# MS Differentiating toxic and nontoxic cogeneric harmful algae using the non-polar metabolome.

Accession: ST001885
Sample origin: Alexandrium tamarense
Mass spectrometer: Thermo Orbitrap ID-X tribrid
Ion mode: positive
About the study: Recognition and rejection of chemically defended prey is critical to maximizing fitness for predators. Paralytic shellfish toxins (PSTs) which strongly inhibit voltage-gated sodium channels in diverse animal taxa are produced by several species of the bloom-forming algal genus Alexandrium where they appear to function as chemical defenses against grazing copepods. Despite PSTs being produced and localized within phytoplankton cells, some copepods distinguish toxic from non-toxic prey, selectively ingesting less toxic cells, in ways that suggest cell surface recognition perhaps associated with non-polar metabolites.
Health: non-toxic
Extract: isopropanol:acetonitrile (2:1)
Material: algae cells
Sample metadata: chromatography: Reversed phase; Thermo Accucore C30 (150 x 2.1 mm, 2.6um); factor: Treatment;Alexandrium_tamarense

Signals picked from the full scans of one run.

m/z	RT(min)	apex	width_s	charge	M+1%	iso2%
920.770	7.64	2.3e6	4	1	65	23
1515.231	7.64	1.4e6	4	1	105	62
1527.087	7.64	4.4e5	4	1	82	54
1772.399	7.64	3.1e5	3	1	155	106
934.786	7.64	3.0e5	4	1	51	-
1768.447	7.64	2.9e5	3	-	-	-
870.741	7.64	2.6e5	7	-	-	-
1012.833	7.65	1.8e6	4	1	77	30
1026.848	7.65	1.4e6	3	1	84	21
970.786	7.65	7.2e5	4	-	-	-
913.668	7.65	6.9e5	4	1	57	17
1455.032	7.65	6.6e5	4	1	87	52
1489.216	7.65	4.8e5	3	1	103	48
1020.801	7.65	2.7e5	5	-	-	-
1070.817	7.66	2.0e6	4	1	79	33
971.789	7.66	7.1e5	3	-	-	-
1458.077	7.66	6.5e5	4	1	99	47
1496.092	7.66	4.3e5	4	1	102	65
963.684	7.66	3.8e5	4	1	74	-
772.649	7.67	1.6e6	4	1	46	11
1120.833	7.67	8.3e5	3	1	79	37
777.604	7.67	5.8e5	4	1	31	-
1484.093	7.67	5.1e5	4	1	101	47
1541.436	7.67	5.1e5	3	1	47	39
1365.425	7.67	4.3e5	4	1	90	82
301.141	7.67	3.6e5	7	-	-	-
1622.024	7.67	3.5e5	4	-	-	-
1583.006	7.67	3.1e5	3	1	104	56
414.270	7.67	3.0e5	6	-	-	-
796.661	7.68	3.8e5	4	1	56	-
1364.424	7.69	3.0e5	4	-	-	-
1827.184	7.69	2.9e5	8	1	71	60
908.525	7.69	2.7e5	8	-	-	-
1851.235	7.69	2.6e5	3	1	61	-
844.739	7.70	2.7e6	4	1	63	22
1620.336	7.70	6.1e5	2	1	110	73
837.637	7.70	5.0e5	3	1	42	-
858.755	7.70	4.9e5	2	1	42	-
872.770	7.70	4.3e5	5	1	70	-
1609.021	7.70	3.2e5	3	1	124	57
